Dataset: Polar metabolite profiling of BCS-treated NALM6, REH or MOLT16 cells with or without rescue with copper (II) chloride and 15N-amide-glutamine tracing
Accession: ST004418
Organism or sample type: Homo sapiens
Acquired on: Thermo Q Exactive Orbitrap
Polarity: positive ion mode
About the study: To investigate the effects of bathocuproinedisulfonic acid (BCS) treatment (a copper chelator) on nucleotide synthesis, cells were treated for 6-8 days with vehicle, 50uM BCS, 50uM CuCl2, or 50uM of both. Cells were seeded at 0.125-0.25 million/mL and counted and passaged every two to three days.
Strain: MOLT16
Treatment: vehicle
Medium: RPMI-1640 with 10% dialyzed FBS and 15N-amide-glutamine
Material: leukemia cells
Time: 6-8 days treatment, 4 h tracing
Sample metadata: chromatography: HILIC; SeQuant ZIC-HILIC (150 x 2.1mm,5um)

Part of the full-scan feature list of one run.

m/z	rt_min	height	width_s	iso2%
98.984	8.97	1.4e5	7	-
214.032	8.97	1.4e5	7	-
303.081	8.97	1.3e5	9	-
169.072	8.97	1.3e5	10	-
154.061	8.97	1.1e5	18	-
163.050	8.97	9.6e4	9	-
98.097	8.97	9.6e4	13	-
201.087	8.97	9.0e4	9	-
229.082	8.97	8.3e4	6	-
246.060	8.97	7.5e4	15	-
430.108	8.99	9.9e5	9	-
367.037	8.99	7.7e5	9	-
97.064	8.99	6.5e5	13	-
114.066	8.99	6.5e5	38	-
118.079	8.99	5.3e5	12	-
150.103	8.99	5.0e5	18	-
355.067	8.99	4.7e5	15	-
323.093	8.99	4.6e5	10	-
419.081	8.99	3.1e5	9	-
129.066	8.99	3.0e5	30	-
293.086	8.99	2.8e5	37	-
139.123	8.99	2.6e5	21	-
391.097	8.99	2.3e5	10	-
408.112	8.99	1.7e5	27	-
306.081	8.99	1.5e5	18	-
315.080	8.99	1.3e5	7	-
125.107	8.99	1.3e5	31	-
189.114	8.99	1.2e5	24	-
195.088	8.99	1.2e5	13	-
191.093	8.99	1.1e5	15	-
139.062	8.99	8.8e4	13	-
154.081	8.99	7.7e4	19	-
167.093	9.02	9.4e5	78	-
348.069	9.02	4.5e5	12	-
173.201	9.02	3.0e5	13	-
239.149	9.02	2.4e5	21	-
457.303	9.02	1.7e5	6	-
164.067	9.02	1.6e5	27	-
250.111	9.02	1.6e5	10	-
164.085	9.02	1.4e5	10	-
98.067	9.02	1.3e5	10	-
119.045	9.02	1.1e5	15	-
112.076	9.02	1.0e5	16	-
309.226	9.02	8.7e4	18	-
248.034	9.02	8.7e4	6	-
371.041	9.02	7.7e4	6	-
84.044	9.04	9.4e5	6	-
146.093	9.04	6.6e5	15	-
379.097	9.04	2.3e5	18	-
189.196	9.04	1.9e5	12	-
123.041	9.04	1.8e5	31	-
421.334	9.04	1.1e5	15	-
136.051	9.04	9.8e4	21	-
721.503	9.07	3.2e5	7	-
686.093	9.07	2.8e5	9	-
128.143	9.07	2.3e5	7	-
124.093	9.09	8.7e5	13	-
98.048	9.09	4.1e5	4	-
98.074	9.09	3.2e5	19	-
101.067	9.09	1.4e5	19	-
460.203	9.09	1.3e5	9	-
136.062	9.12	5.6e5	18	-
98.075	9.12	3.7e5	25	-
73.790	9.12	2.1e5	9	-
109.063	9.12	1.5e5	12	-
107.060	9.12	1.3e5	46	-
295.138	9.12	1.2e5	6	-
327.007	9.12	1.1e5	9	-
123.055	9.14	6.8e5	25	-
72.044	9.14	7.8e4	9	-
126.022	9.17	5.5e5	7	-
126.094	9.17	4.7e5	71	-
128.107	9.17	1.2e5	13	-
95.013	9.19	4.6e5	7	-
174.090	9.19	3.5e5	13	-
89.071	9.19	3.3e5	9	-
155.010	9.19	1.3e5	9	-
130.057	9.22	5.9e5	16	-
119.082	9.22	5.1e5	6	-
437.091	9.22	4.4e5	24	-
508.124	9.22	4.3e5	15	-
132.057	9.22	2.7e5	15	-
150.027	9.22	1.8e5	16	-
202.109	9.24	5.7e5	81	-
195.136	9.24	4.3e5	31	-
98.068	9.24	3.8e5	18	-
120.056	9.24	2.0e5	19	-
76.039	9.24	1.5e5	15	-
72.068	9.27	7.4e5	10	-
118.079	9.27	6.0e5	19	-
112.051	9.27	6.0e5	12	-
201.051	9.27	5.6e5	15	-
266.086	9.27	4.7e5	19	-
98.075	9.27	4.7e5	7	-
133.051	9.27	4.0e5	15	-
80.050	9.27	2.4e5	13	-
113.023	9.27	2.2e5	28	-
219.069	9.27	1.5e5	7	-
232.081	9.29	9.6e5	18	-
149.082	9.29	9.5e5	13	-
473.119	9.29	8.9e5	10	-
111.067	9.29	7.2e5	12	-
99.068	9.29	6.2e5	10	-
98.048	9.29	6.0e5	13	-
234.060	9.29	5.4e5	25	-
248.076	9.29	4.0e5	16	-
144.982	9.29	3.6e5	18	-
85.052	9.29	3.4e5	16	-
111.079	9.29	3.3e5	9	-
313.010	9.29	3.0e5	22	-
183.040	9.29	2.7e5	22	-
156.066	9.29	2.5e5	18	-
286.102	9.29	2.4e5	19	-
71.060	9.29	2.3e5	27	-
216.050	9.29	2.2e5	12	-
273.071	9.29	1.8e5	21	-
370.096	9.29	1.8e5	12	-
200.056	9.29	1.7e5	24	-
243.097	9.29	1.6e5	28	-
162.090	9.29	1.5e5	59	-
292.102	9.29	1.3e5	29	-
124.051	9.31	4.5e5	19	-
96.056	9.31	3.9e5	27	-
96.068	9.31	3.9e5	13	-
149.095	9.31	3.6e5	27	-
384.076	9.31	1.6e5	18	-
190.050	9.31	1.4e5	12	-
410.072	9.31	1.2e5	16	-
261.107	9.34	1.0e6	19	-
394.077	9.34	1.0e6	15	-
166.109	9.34	7.1e5	62	-
220.081	9.34	6.7e5	12	-
209.077	9.34	5.7e5	31	-
351.054	9.34	3.9e5	16	-
208.045	9.34	3.7e5	19	-
114.103	9.34	3.7e5	12	-
365.081	9.34	3.6e5	15	-
255.016	9.34	3.5e5	16	-
230.065	9.34	3.4e5	19	-
202.071	9.34	3.1e5	13	-
139.050	9.34	2.8e5	13	-
277.102	9.34	2.6e5	15	-
259.092	9.34	2.6e5	21	-
159.029	9.34	2.3e5	21	-
306.081	9.34	2.3e5	18	-
222.061	9.34	2.2e5	15	-
312.003	9.34	2.2e5	19	-
159.077	9.34	2.1e5	13	-
180.096	9.34	2.1e5	46	-
100.039	9.34	2.1e5	81	-
155.082	9.34	2.0e5	15	-
142.050	9.34	2.0e5	10	-
386.092	9.34	1.8e5	21	-
272.087	9.34	1.8e5	15	-
375.051	9.34	1.8e5	12	-
204.087	9.34	1.8e5	18	-
97.028	9.34	1.6e5	9	-
111.008	9.34	1.4e5	16	-
145.097	9.34	1.3e5	47	-
173.092	9.34	1.1e5	12	-
95.013	9.36	1.0e6	16	-
215.066	9.36	8.4e5	10	-
375.039	9.36	7.9e5	22	-
134.058	9.36	7.7e5	7	-
268.102	9.36	7.7e5	13	-
278.086	9.36	7.6e5	19	-
377.086	9.36	6.8e5	22	-
237.006	9.36	6.6e5	7	-
74.024	9.36	6.0e5	18	-
276.997	9.36	5.9e5	15	-
365.103	9.36	5.9e5	9	-
399.011	9.36	5.8e5	22	-
156.029	9.36	5.4e5	9	-
492.114	9.36	5.4e5	9	-
551.074	9.36	5.2e5	13	-
247.092	9.36	5.1e5	15	-
185.056	9.36	4.9e5	22	-
743.086	9.36	4.8e5	15	-
236.076	9.36	4.6e5	25	-
274.102	9.36	4.2e5	19	-
219.061	9.36	4.2e5	24	-
373.036	9.36	3.8e5	15	-
311.050	9.36	3.7e5	7	-
135.081	9.36	3.5e5	15	-
231.097	9.36	3.4e5	34	-
217.082	9.36	3.3e5	21	-
360.149	9.36	3.2e5	12	-
204.044	9.36	3.1e5	21	-
154.050	9.36	3.0e5	24	-
304.065	9.36	2.9e5	29	-
265.102	9.36	2.7e5	22	-
393.081	9.36	2.7e5	19	-
320.060	9.36	2.6e5	10	-
260.076	9.36	2.5e5	29	-
419.080	9.36	2.4e5	16	-
381.112	9.36	2.3e5	15	-
235.092	9.36	2.3e5	10	-
292.113	9.36	2.2e5	16	-
246.060	9.36	2.2e5	15	-
201.087	9.36	2.2e5	25	-
